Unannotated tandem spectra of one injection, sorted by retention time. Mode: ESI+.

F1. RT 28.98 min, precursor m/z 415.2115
71.0080 5
73.0090 4
85.0540 4
91.0380 4
111.0810 6
119.1451 100
120.0881 70
129.0060 6
135.1000 6
147.0220 3
151.0561 4
215.9390 4
345.8021 10
398.3370 4

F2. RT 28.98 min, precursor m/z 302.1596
54.9271 12
56.9800 6
85.0551 2
99.0240 100
105.0360 2
109.0630 4
123.0930 4
140.8680 5
163.0220 7
202.1030 4
213.0551 14
223.9560 2
261.0570 2
284.1781 3

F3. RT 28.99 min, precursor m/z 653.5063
67.0670 3
83.0990 3
109.0911 4
119.0510 5
415.2531 3
443.1081 4
457.1030 3
471.3420 3
485.3961 12
541.4080 82
597.4891 85
597.9890 4
635.7631 5
653.5080 100

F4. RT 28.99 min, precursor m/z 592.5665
236.1490 2
250.1581 10
262.2061 100
262.7690 3
264.2281 1
280.2420 15
312.2930 3
356.8151 1
556.4951 4
556.8331 2
574.5880 16

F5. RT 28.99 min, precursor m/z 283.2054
56.9981 10
69.0061 3
71.0591 1
81.0511 1
83.0900 2
85.0361 1
88.0780 35
95.0940 1
97.0810 2
111.0820 2
142.0670 100
268.1551 2

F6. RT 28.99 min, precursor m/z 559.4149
165.0381 4
170.9880 4
227.1371 31
279.1111 32
282.2200 38
283.1811 100
283.6991 2
335.1341 10
338.3180 26
339.2300 22
369.4230 2
370.4011 6
391.3351 4
524.3311 2

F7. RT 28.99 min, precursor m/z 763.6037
125.0261 1
184.0811 100
185.0401 24
186.0871 11
186.9890 1
286.2780 2

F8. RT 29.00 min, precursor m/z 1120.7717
146.9601 6
262.3130 100
262.8130 5
280.3430 16
598.4570 5
598.7730 11
599.1520 3
616.3071 3
616.7230 33
625.3950 3
722.3990 3
749.6870 5
778.6741 3
940.6800 7

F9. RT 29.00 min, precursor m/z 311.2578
54.9280 9
56.9151 18
69.0680 17
72.9830 15
83.0420 15
91.0680 17
95.1181 11
97.1160 13
111.0670 8
121.0900 9
135.1021 12
221.2050 70
224.9830 37
239.0871 100

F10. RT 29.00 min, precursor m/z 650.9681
354.9070 10
382.3160 8
382.7140 29
383.0710 11
424.7120 24
466.8380 34
481.8850 17
482.8121 9
508.7810 30
509.1520 16
523.9581 18
524.4811 9
550.9600 100
582.9971 20

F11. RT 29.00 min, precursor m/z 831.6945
70.9611 2
86.0851 15
125.0250 2
146.9751 19
184.0800 92
185.0630 4
341.2940 8
489.2411 2
627.6611 10
649.6090 100
650.5230 1
773.6511 30

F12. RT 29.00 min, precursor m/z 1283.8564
104.1340 25
144.8881 19
183.8610 22
274.0420 21
300.3291 52
318.1971 67
368.2800 19
410.0720 27
632.6340 24
650.5350 100
651.0920 61
668.5900 85
776.2911 28
970.5960 29

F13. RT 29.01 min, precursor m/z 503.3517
56.9321 19
149.0020 6
165.1250 14
171.0910 11
227.1160 55
279.1111 38
282.1820 52
283.2621 100
299.0651 14
335.1400 6
336.9810 12
338.3181 38
419.0270 7
419.3530 11

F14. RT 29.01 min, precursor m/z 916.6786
81.1100 2
86.0070 10
104.0991 6
125.0161 6
184.0650 100
206.0161 2
287.0921 3
306.2100 2
416.0620 3
499.1481 3
574.4680 3
650.7110 2
687.5200 3
775.5740 2

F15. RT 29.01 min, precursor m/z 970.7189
95.0490 10
184.0870 24
252.3170 8
262.3091 59
264.2321 100
280.1920 18
282.3450 38
610.6340 34
612.6310 7
628.5520 43
651.5721 8
659.1150 8
775.6850 11
952.7411 13

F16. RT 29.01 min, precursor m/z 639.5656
69.0121 13
85.0280 9
97.0631 10
338.2330 12
339.4150 29
341.3070 26
342.0200 12
342.3250 13
471.2021 16
527.3571 100
583.4310 82
583.8871 9
604.5830 50
621.4960 9

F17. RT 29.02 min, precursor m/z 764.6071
102.0510 13
146.9401 2
184.0421 100
185.0311 31
186.0800 19
186.9820 2
224.2480 3
236.2421 20
264.2711 17
584.6100 3
602.6071 3
623.4780 10
705.4670 3
705.7860 2

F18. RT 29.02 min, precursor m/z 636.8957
66.9900 4
81.0871 7
83.0571 5
95.1180 10
97.0920 5
121.0910 5
123.0780 4
135.1120 4
245.2600 4
263.2300 8
265.2550 6
337.2950 81
339.2610 100
601.5640 68

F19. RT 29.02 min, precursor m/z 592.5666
80.9430 9
97.0730 8
109.0640 7
250.1880 8
262.2250 100
263.2170 97
265.1230 10
280.2470 9
281.2400 11
311.2931 18
313.2550 19
337.2050 10
339.2061 17
575.5700 39

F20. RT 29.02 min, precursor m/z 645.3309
72.9490 11
74.9660 8
81.0070 10
159.0530 48
263.2770 12
323.0540 11
324.9520 10
339.1750 33
405.1060 11
407.0170 25
407.3210 8
463.2280 23
545.3340 100
627.4230 83

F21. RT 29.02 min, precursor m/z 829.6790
86.0810 17
146.9700 19
183.9901 100
185.1040 9
186.0920 4
339.2591 5
387.2951 3
570.6470 6
625.5530 12
646.5500 5
647.6100 100
648.2930 3
650.6280 2
771.5640 37

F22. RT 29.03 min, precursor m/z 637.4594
69.0480 5
81.0070 9
83.0551 5
95.1171 10
97.0971 6
121.0791 5
135.1591 5
337.3170 52
338.3180 65
339.3110 70
340.2950 77
581.2690 10
602.6201 100
620.5420 5

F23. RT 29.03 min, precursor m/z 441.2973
56.9870 9
80.9760 6
99.0181 100
109.0250 10
153.0880 8
159.0230 20
181.0500 9
265.1270 8
329.0920 18
341.4080 5
352.1081 39
381.2940 16
384.4240 5
385.1150 19

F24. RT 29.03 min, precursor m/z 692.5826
70.9941 7
74.0461 100
111.0350 8
184.0590 81
184.9450 9
262.1280 6
353.2111 6
382.4630 8
410.3170 5
467.0920 6
550.9020 10
551.2520 12
568.5370 6
582.9120 7

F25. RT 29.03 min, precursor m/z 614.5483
66.9720 34
69.0480 44
71.0850 38
81.0640 54
83.0311 36
92.9940 45
95.1111 47
97.0680 59
121.1360 39
307.2090 100
308.2361 72
354.7820 26
424.7570 44
466.8621 41

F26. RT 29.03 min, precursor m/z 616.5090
262.9870 67
284.1220 48
319.2320 77
320.1060 98
323.2600 68
324.3280 37
375.2390 89
376.0870 76
376.4180 56
379.3580 42
385.7470 43
427.9000 61
432.3850 100
511.8661 36

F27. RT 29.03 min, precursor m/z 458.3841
71.0641 12
88.0180 9
95.0620 7
109.0351 16
127.1320 100
153.1011 12
180.9780 35
199.0220 33
203.1771 21
247.1360 6
271.3110 8
315.1821 12
402.3840 8
440.8150 6

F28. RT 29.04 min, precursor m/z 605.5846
67.0070 27
69.0661 35
81.1121 54
83.0780 47
95.1171 76
97.0820 45
109.0900 50
111.1281 25
121.1131 23
123.0630 26
135.1300 26
265.2480 43
299.2310 23
570.6210 100

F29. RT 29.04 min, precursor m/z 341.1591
54.9531 7
56.9860 18
69.0260 6
70.9641 9
72.9970 100
81.0090 7
83.0871 6
85.0730 7
91.0380 85
99.0471 51
111.1050 6
123.1561 9
323.2170 7
324.9090 34

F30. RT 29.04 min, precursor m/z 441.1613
95.0530 7
99.0790 100
109.1490 6
159.0700 15
181.0651 8
198.9231 5
265.2780 6
328.0600 8
328.8660 11
329.2460 8
352.1130 39
356.7631 8
381.2120 17
385.1390 24

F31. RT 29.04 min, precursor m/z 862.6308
104.1321 2
124.9251 2
146.9610 19
184.0441 100
185.0910 2
264.3160 8
284.0930 2
478.3890 2
502.6060 3
504.3091 4
520.4790 6
657.6780 13
679.6061 44
803.6281 21

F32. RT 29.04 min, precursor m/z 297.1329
54.9111 27
56.9380 31
69.0050 19
73.0041 29
80.9810 31
91.0780 24
93.0440 15
97.0881 18
225.0930 40
226.0720 24
227.0500 100
228.9451 18
281.0510 24
282.9890 23

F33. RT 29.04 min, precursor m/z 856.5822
86.0630 11
124.8990 1
146.9230 6
184.1091 100
185.1210 5
186.0691 3
284.0420 1
469.3081 3
502.3400 2
504.3501 2
651.5640 7
672.4540 1
673.6450 54
797.5900 23

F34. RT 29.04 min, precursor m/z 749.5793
81.1010 4
86.1150 5
97.1100 4
146.9740 28
184.0910 55
185.0820 10
186.0950 4
386.3221 4
603.5920 11
606.7321 24
607.5601 20
608.5801 100
625.6191 89
749.5790 31

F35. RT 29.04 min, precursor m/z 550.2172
221.1560 18
222.0440 11
227.0800 10
238.8210 10
239.1850 14
240.0500 14
356.7401 29
383.9030 10
384.7141 100
426.8330 51
441.1580 25
468.8560 45
497.3080 39
510.8930 14

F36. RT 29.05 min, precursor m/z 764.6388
86.1050 5
102.0800 16
146.9160 4
184.1030 100
185.0410 31
186.0771 20
187.0240 4
236.2740 8
264.2031 31
282.2820 4
584.5540 3
623.5521 9
705.5760 5
764.6301 17

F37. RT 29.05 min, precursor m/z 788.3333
125.1561 6
183.9460 100
186.0100 5
342.4261 1
524.4210 2

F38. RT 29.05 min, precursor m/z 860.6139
146.9780 33
184.0551 88
267.9440 7
284.1530 7
592.5340 9
655.4630 14
655.8320 7
676.5620 8
677.6090 100
678.3011 5
716.5551 6
775.7360 9
800.8470 5
801.6611 65

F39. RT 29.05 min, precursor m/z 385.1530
72.9490 23
91.0371 21
99.0890 18
148.9890 33
221.1531 19
223.1240 28
224.9590 65
226.0191 31
226.9930 100
239.0251 21
240.9950 29
297.1021 16
301.0510 31
331.2660 37

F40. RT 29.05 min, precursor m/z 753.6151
67.0161 1
95.1111 2
109.1411 1
125.0400 2
184.1021 100
185.0621 18
294.3541 3
307.3750 2
363.3230 41
392.3260 11
613.6251 2

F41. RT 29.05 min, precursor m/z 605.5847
66.9781 15
69.0711 20
71.1000 24
81.0491 30
83.1131 28
85.1080 16
95.1171 40
97.0881 24
109.0940 25
111.0780 14
135.1331 14
265.2730 15
266.2090 13
571.6360 100

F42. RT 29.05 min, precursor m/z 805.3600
86.0390 13
146.9570 19
184.0401 27
185.0811 6
496.3070 8
551.4421 5
552.3460 14
600.4980 7
608.4200 17
621.4830 13
622.5021 100
664.4210 6
746.5391 37
788.4660 29

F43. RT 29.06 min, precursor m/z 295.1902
56.9590 11
69.0040 1
73.0471 22
91.1080 22
95.1140 2
133.0821 2
149.1110 2
161.0300 2
221.1120 6
224.9901 100
227.0560 17
229.0080 2
249.0990 2
277.0820 2

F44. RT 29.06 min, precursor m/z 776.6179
119.0061 8
121.0031 8
142.0970 8
147.0641 13
184.0260 98
185.0660 26
185.9660 11
294.3270 9
307.3740 8
387.3070 100
392.2840 28
595.5510 22
637.5240 9
719.4141 26

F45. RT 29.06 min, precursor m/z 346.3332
54.9641 56
56.9921 90
67.0521 67
69.0350 77
73.0340 40
80.9820 92
83.0561 93
93.1120 53
97.1330 57
99.0561 66
111.0270 42
121.1171 100
135.1430 79
149.1410 37

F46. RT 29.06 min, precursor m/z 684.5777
66.9160 7
71.0360 6
85.0570 11
95.0240 11
113.0260 6
239.1160 7
354.9230 6
358.9450 15
397.3420 5
411.3410 75
425.2321 46
429.0180 9
439.4631 8
537.5460 100

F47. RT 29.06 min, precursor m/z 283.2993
54.9190 12
57.0561 6
69.1021 4
71.0380 2
80.9970 1
83.0031 2
87.9960 38
95.0940 2
97.1050 4
99.0130 1
109.0750 2
111.1330 1
121.0091 1
142.0291 100

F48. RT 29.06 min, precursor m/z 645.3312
72.9510 12
81.0901 13
159.0540 37
159.9850 12
262.2050 11
339.2170 11
340.1631 11
405.0140 8
407.1140 19
408.1211 25
464.1111 13
545.2360 10
546.2850 100
628.3240 96

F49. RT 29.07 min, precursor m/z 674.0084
353.8180 23
381.9550 46
397.3651 20
422.8030 17
423.7720 74
438.9270 22
439.8490 16
465.9840 27
480.7760 41
507.7931 33
508.1910 30
522.9470 45
550.0001 100
550.4070 19

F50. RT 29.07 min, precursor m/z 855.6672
86.0510 9
125.0220 1
126.0800 1
146.9520 2
184.0950 100
185.1220 14
186.0760 2
345.3690 1
464.2901 1
511.4431 2
538.4221 3
578.5311 2
672.5211 4
796.4590 2

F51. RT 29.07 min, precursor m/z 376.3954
56.9151 63
81.0100 39
95.1150 49
97.0980 39
109.0820 77
135.1201 40
147.0540 100
149.0251 41
175.0401 47
201.1261 30
215.1351 30
243.0261 33
280.3201 33
341.3440 73

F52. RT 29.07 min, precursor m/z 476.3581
72.9530 14
149.0560 57
167.0040 41
221.0681 75
225.0921 83
227.0260 13
239.0201 100
281.0760 18
295.1590 73
299.0120 92
313.0031 19
355.0890 18
369.1370 86
381.2841 35

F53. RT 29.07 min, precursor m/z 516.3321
57.0540 11
69.0050 10
71.0910 10
85.0801 22
88.0550 17
90.0870 12
119.0870 100
127.0810 12
269.1560 11
327.2810 48
355.3051 75
422.1660 11
460.3270 14
499.3960 11

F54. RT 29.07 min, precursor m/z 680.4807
225.9861 13
264.1761 21
435.1190 13
440.3071 13
495.3880 14
496.1931 25
497.2360 41
552.4470 32
553.3290 100
608.1630 23
609.2430 80
609.5860 54
626.3531 14
665.4130 71

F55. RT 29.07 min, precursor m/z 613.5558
66.9671 26
68.9751 38
70.9751 17
79.1011 23
81.0990 46
83.0520 27
93.1151 27
95.1270 48
97.0950 47
106.9960 20
109.1411 20
121.0350 37
135.0981 22
307.3030 100

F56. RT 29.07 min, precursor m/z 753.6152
81.0421 3
86.1131 4
95.0500 4
109.1460 2
184.0630 100
185.0791 27
186.0600 12
295.3330 2
363.3390 28
364.3311 34
392.3510 7
393.3690 9
570.5541 10
614.6270 3

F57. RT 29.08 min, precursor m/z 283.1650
54.9551 12
56.9640 3
69.0460 2
71.0630 1
83.1050 2
88.0151 38
97.0760 2
142.0760 100

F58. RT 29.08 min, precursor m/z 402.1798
99.0411 100
100.0790 30
149.0330 24
167.0200 25
221.1320 33
222.1010 52
225.0490 79
225.9590 98
239.1000 49
240.0791 71
295.1510 25
296.1761 94
299.9930 34
314.2490 29

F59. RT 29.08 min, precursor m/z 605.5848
69.0741 7
71.0451 8
83.0741 10
95.1080 15
97.1040 10
109.0480 7
300.2880 10
301.2550 7
347.3290 8
348.3541 7
439.2271 22
495.3290 75
551.3771 28
572.5601 100

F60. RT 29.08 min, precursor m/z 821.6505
70.9750 2
86.0660 7
124.9330 3
147.0720 2
184.0910 100
185.1270 16
598.5660 1
616.6120 2
638.6981 51
761.4990 1
762.6210 38

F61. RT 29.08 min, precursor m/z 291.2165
56.9120 78
58.9051 30
80.9751 29
85.0701 31
94.9290 31
96.9771 23
105.0170 27
109.1091 29
120.9610 100
123.0680 44
161.0140 25
179.0820 25
249.0170 28
273.1770 55

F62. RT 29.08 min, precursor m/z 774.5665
85.0681 1
86.0991 3
104.0730 1
125.0070 1
146.9140 2
184.0370 81
185.0650 5
186.0161 2
314.3240 100
314.9780 1
385.2570 1
591.5190 2
650.6301 11
774.5720 13

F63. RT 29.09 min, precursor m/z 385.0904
73.0011 17
91.0711 17
99.0100 22
102.0650 10
148.9381 19
167.0341 19
221.0361 44
225.0790 100
227.0700 21
239.0990 50
295.1641 16
299.0220 24
313.1240 6
356.7890 66

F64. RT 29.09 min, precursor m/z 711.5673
94.9980 6
109.0540 11
124.9850 7
339.2510 9
381.7681 6
439.3020 9
453.3600 29
523.5980 18
537.5360 8
570.5460 6
571.5891 100
610.4210 6
610.7620 10
677.5591 5

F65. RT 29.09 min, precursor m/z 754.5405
81.1041 1
95.1061 1
125.0780 2
184.0470 100
184.9991 16
307.3260 1
363.3391 21
392.3900 6
613.5970 1

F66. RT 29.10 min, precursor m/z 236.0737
55.8970 17
56.9501 44
57.9750 16
58.9510 6
95.0260 63
102.0571 12
104.1130 24
105.1020 9
133.0900 10
135.1101 10
140.9250 61
179.1371 10
180.0620 47
219.0311 100

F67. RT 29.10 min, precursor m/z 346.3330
54.9710 38
56.9901 84
67.0410 57
69.0361 54
81.0331 68
83.0780 78
84.0370 60
95.1270 89
96.0480 50
97.1250 100
98.0811 55
99.0161 59
111.1080 45
135.1631 51

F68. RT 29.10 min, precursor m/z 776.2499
146.9760 22
184.0211 100
225.0591 39
299.0641 30
384.8380 20
426.7940 27
468.9130 24
510.9670 39
514.8030 22
542.9250 22
579.0110 18
593.5291 30
716.0330 24
717.5150 22

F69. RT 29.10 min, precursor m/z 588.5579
69.0380 3
71.0690 4
81.0691 5
83.0130 3
85.0591 4
95.0030 8
109.0571 5
121.1440 4
135.0890 4
225.2640 9
272.2550 9
299.2440 43
346.3651 24
570.5700 100

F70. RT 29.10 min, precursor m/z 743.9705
184.0430 77
184.9690 17
262.3170 22
412.7030 39
427.7371 26
454.7971 36
496.8590 42
511.8200 68
525.8090 15
538.9611 100
578.7111 12
584.6490 42
602.5270 31
620.8500 65

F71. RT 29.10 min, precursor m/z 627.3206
72.9631 20
81.0530 32
91.0581 19
95.0650 27
109.0780 24
159.0930 40
226.9850 20
241.0740 19
262.1891 55
263.1740 43
341.3470 100
407.0960 27
515.3740 23
545.2040 61

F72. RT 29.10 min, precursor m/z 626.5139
149.0351 6
221.0130 10
221.9580 7
223.0520 6
225.0891 12
226.0051 5
227.0580 7
239.0631 14
241.1221 7
250.2560 10
262.2141 100
280.3321 18
295.1040 9
608.6070 13

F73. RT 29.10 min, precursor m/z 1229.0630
103.9480 6
147.0140 10
183.8971 9
528.3130 7
597.3360 5
610.5471 38
640.9390 5
641.5760 100
642.5300 14
722.3910 6
886.9360 5
950.4720 6
1035.2791 7
1153.4180 5

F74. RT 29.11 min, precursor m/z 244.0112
55.0471 88
72.9510 22
82.9731 100
84.9560 4
112.0321 5
121.0580 4
159.8570 13
160.2091 5
170.0400 6
188.1500 5
197.9051 5
216.0930 9
226.1011 6
227.0160 4

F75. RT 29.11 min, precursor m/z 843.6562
86.0760 11
124.9681 3
147.0200 4
184.0600 100
185.2000 29
185.9511 14
187.0490 1
268.0630 2
324.2260 2
443.8530 2
631.3500 2
638.4941 2
660.5801 6
784.6190 5

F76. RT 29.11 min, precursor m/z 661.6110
73.9921 100
184.1020 9
339.2430 7
411.8100 14
426.7141 6
453.6920 11
468.7451 10
495.8680 9
511.0060 9
524.8440 7
537.9450 27
538.3721 7
570.5901 9
619.8220 18

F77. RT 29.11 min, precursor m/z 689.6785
86.1210 4
102.0680 53
123.1471 1
184.1171 100
275.1530 1
423.3220 1
481.9510 1
520.7480 1
524.3220 1
530.4190 1
577.2890 2
615.4840 1
633.4860 2
671.6360 2

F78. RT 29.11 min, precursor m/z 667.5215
69.0241 4
73.9960 6
97.0650 2
340.3840 4
485.2361 2
498.2281 3
499.4200 12
543.4930 11
554.3190 2
555.4241 83
556.0350 2
611.4830 100
611.9960 8
649.7971 2

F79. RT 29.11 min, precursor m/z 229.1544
54.9370 9
56.9320 5
68.9930 19
83.0420 4
88.0360 7
95.0331 4
97.1040 3
100.0141 100
108.0730 5
114.1130 10
115.0851 9
142.0250 4
150.9620 5
173.0370 4

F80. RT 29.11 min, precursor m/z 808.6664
86.0571 7
125.0031 2
146.9601 6
184.0040 100
185.0390 2
262.3210 8
603.6221 5
625.6440 20
628.6550 1
749.5950 11

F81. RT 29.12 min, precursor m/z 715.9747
356.6960 30
384.8800 71
399.8260 38
426.7820 100
441.8191 31
468.8870 75
483.7620 35
510.8470 87
514.8281 49
542.9180 37
564.9280 21
578.9041 49
592.0170 22
606.0270 31

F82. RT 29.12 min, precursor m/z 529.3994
59.9441 2
86.0461 6
104.1090 75
183.9881 100
244.1180 1
245.1910 1
346.3621 2
417.1830 2
511.4150 17

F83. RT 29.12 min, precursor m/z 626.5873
149.0270 3
221.0391 4
223.1541 3
225.1240 4
227.0120 3
239.0011 6
239.7870 3
241.0190 5
250.1951 9
262.2711 100
264.2281 3
280.2730 13
608.7040 12
626.5960 69

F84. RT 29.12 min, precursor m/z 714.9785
355.8000 39
383.7730 62
398.8110 22
425.8571 53
441.0630 18
467.8820 35
482.9410 24
509.9830 100
513.9341 24
541.8801 39
563.8630 19
578.0360 44
591.0040 23
604.9080 37

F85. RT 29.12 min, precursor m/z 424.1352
56.9810 13
68.9980 8
83.9841 6
89.0570 5
99.0611 100
133.1220 6
143.0210 11
150.8720 4
202.0551 10
284.8280 5
352.2791 12
353.3031 7
353.7780 11
384.9730 4

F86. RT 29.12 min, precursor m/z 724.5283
81.0440 16
96.9871 14
109.0230 12
117.1570 11
120.9890 14
133.1060 11
146.9190 50
269.2290 12
361.3430 100
364.2470 46
541.4171 17
578.4431 15
600.5770 61
665.4750 17

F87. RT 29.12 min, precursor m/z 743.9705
124.9730 2
184.0681 100
262.2691 1
455.9330 1
498.0120 2
512.7321 1
526.8820 1
539.8510 3
585.5630 11
603.5800 11
604.1290 1
620.8770 2
621.6320 4
622.0800 3

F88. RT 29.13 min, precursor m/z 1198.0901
313.2830 6
597.5360 4
610.5270 38
611.2740 9
611.6320 100
612.2111 10
612.5430 35
613.0320 12
627.3140 4
650.5120 5
718.0050 5
780.7640 6
867.0690 5
878.5930 4

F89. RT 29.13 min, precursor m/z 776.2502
146.9751 21
184.0580 94
185.1351 17
225.0550 51
227.0440 18
299.0781 37
299.9970 17
301.0680 25
387.2501 100
392.3450 24
512.8431 28
595.5000 43
717.9611 19
719.4760 15

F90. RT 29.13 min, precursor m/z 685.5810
67.0030 6
84.9750 6
95.0260 9
112.9810 8
184.0291 14
225.0870 7
360.0100 8
411.3711 14
412.3881 20
425.3240 14
426.3610 25
537.4760 13
538.5421 51
570.5760 100

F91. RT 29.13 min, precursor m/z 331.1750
56.9790 15
71.0270 6
81.0920 8
92.1040 11
95.1281 8
97.0950 8
98.9911 100
101.1140 6
108.0120 10
111.1311 6
149.1130 6
175.0131 6
228.9491 17
270.9640 27

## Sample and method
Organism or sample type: Homo sapiens
Acquired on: Orbitrap Eclipse
This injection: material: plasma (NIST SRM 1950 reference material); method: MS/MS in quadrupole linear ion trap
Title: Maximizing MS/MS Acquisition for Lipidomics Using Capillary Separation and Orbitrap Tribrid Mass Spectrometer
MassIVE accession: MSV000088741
